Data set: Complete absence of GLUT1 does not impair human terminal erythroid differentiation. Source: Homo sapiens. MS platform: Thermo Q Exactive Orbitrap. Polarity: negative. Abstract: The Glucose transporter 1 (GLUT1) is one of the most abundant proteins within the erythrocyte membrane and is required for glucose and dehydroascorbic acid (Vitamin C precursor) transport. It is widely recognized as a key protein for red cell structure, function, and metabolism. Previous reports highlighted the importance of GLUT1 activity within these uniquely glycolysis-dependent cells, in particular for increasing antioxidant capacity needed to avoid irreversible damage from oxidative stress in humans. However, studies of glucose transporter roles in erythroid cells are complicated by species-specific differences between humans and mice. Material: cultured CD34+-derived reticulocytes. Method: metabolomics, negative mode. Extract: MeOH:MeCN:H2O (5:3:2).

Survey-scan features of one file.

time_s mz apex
50 284.916 2.1e3
50 144.953 1.5e4
50 248.939 1.4e4
50 224.895 1.2e4
50 306.864 8.3e3
50 108.900 6.9e3
50 264.887 5.5e3
50 280.861 5.4e3
50 252.896 4.7e3
50 288.932 4.7e3
50 242.866 3.8e3
50 388.810 3.3e3
50 296.835 3.3e3
50 322.872 2.8e3
50 322.838 2.4e3
51 266.872 7.5e3
51 311.024 5.3e3
51 110.897 4.1e3
51 78.917 2.8e3
51 524.784 2.8e3
51 480.816 2.3e3
51 372.836 5.9e3
51 424.849 4.7e3
51 440.823 4.5e3
51 80.915 3.0e3
51 104.034 2.8e3
51 362.807 2.7e3
52 358.878 7.7e3
52 74.960 7.0e3
52 412.828 4.0e3
52 346.916 2.8e3
52 166.050 2.6e3
52 224.900 2.5e3
52 282.859 2.3e3
52 180.925 5.0e3
52 386.852 3.0e3
53 340.888 4.9e3
53 146.982 3.8e3
53 306.898 2.4e3
53 264.869 1.8e3
53 306.847 1.8e3
54 304.848 6.7e3
54 196.899 6.3e3
54 370.878 4.2e3
54 76.957 3.3e3
54 182.909 3.3e3
54 178.972 2.9e3
54 198.896 2.9e3
54 214.871 2.4e3
54 438.865 2.4e3
54 280.843 2.4e3
54 454.839 2.2e3
54 184.946 2.2e3
54 155.107 2.0e3
54 360.849 2.0e3
54 180.951 1.8e3
54 188.980 1.8e3
54 206.928 2.5e4
54 190.954 1.9e4
54 222.902 1.6e4
54 259.073 1.6e4
54 162.967 1.4e4
54 272.901 8.6e3
54 356.862 7.9e3
54 278.845 6.4e3
54 166.935 6.1e3
54 180.930 5.0e3
54 320.882 4.6e3
54 238.876 3.7e3
54 262.872 3.3e3
54 272.958 2.5e3
54 150.961 2.5e3
54 79.956 2.1e3
54 278.904 1.5e3
55 100.963 2.6e4
55 288.875 1.2e4
55 275.047 1.1e4
55 100.984 6.8e3
55 90.934 6.2e3
55 134.924 5.5e3
55 304.906 5.3e3
55 123.979 4.8e3
55 328.867 4.7e3
55 72.968 3.5e3
55 294.820 3.3e3
55 171.026 3.2e3
55 396.854 3.0e3
55 144.974 2.5e3
55 428.802 2.3e3
55 189.975 1.9e3
55 95.984 1.8e3
55 182.922 1.8e3
55 320.822 1.6e3
55 222.871 4.5e3
55 158.969 3.9e3
55 102.961 2.7e3
55 134.942 2.4e3
55 334.812 2.2e3
55 290.873 2.1e3
56 344.841 4.5e3
56 208.926 2.7e3
56 143.977 1.9e3
56 276.853 4.5e3
57 472.809 1.4e3
57 212.873 4.6e3
57 410.812 2.9e3
57 238.859 1.9e3
57 216.863 1.8e3
57 284.885 1.8e3
57 324.914 1.8e3
57 118.931 1.5e3
58 505.988 5.5e3
58 302.890 5.2e3
58 118.925 3.7e3
58 135.920 2.4e3
58 181.071 2.2e3
58 410.870 2.0e3
58 278.929 2.0e3
58 290.859 1.9e3
58 398.792 1.7e3
58 254.884 1.6e3
58 282.859 1.6e3
58 400.784 1.4e3
58 236.861 6.9e3
58 219.077 3.3e3
58 330.859 1.6e3
58 112.003 1.6e3
59 90.934 4.9e3
59 380.881 1.6e3
59 87.044 1.5e3
59 318.921 1.4e3
59 286.916 4.4e3
59 360.815 2.0e3
59 112.039 1.8e3
59 216.897 1.8e3
59 527.970 1.4e3
60 116.958 1.1e4
60 312.893 3.7e3
60 91.028 1.6e3
60 376.823 1.5e3
60 326.851 4.9e3
60 464.763 2.4e3
60 448.789 2.1e3
60 684.174 2.0e3
60 278.903 1.6e3
61 160.948 8.3e3
61 236.918 4.4e3
61 200.923 3.9e3
61 302.864 1.8e3
61 236.887 1.6e3
61 472.829 1.5e3
61 671.099 1.5e3
61 302.947 1.4e3
61 354.904 2.9e3
61 382.818 2.5e3
61 424.828 2.2e3
61 408.854 2.1e3
61 190.036 1.9e3
61 117.953 1.8e3
61 154.995 1.2e3
62 342.825 5.1e3
62 342.883 3.1e3
62 254.874 2.3e3
62 161.099 1.8e3
62 96.007 1.5e3
62 131.034 1.5e3
62 641.126 1.4e3
62 260.879 8.8e3
62 134.972 4.1e3
62 318.838 2.9e3
62 232.944 1.7e3
63 220.887 1.6e4
63 204.912 1.3e4
63 178.941 6.8e3
63 188.938 3.7e3
63 198.040 3.5e3
63 366.844 3.1e3
63 222.885 2.8e3
63 226.892 2.3e3
63 162.939 2.2e3
63 149.060 2.2e3
63 747.136 2.0e3
63 95.984 1.6e3
63 213.055 1.6e3
63 118.950 4.1e3
63 242.943 3.2e3
63 296.894 1.6e3
64 262.878 1.7e3
64 508.121 1.7e3
64 178.933 1.0e4
64 244.905 8.9e3
64 310.878 3.7e3
64 318.864 2.6e3
64 152.938 2.6e3
64 99.018 2.5e3
64 172.022 1.9e3
64 351.203 1.6e3
64 144.073 1.4e3
64 194.882 1.4e3
64 88.986 1.2e3
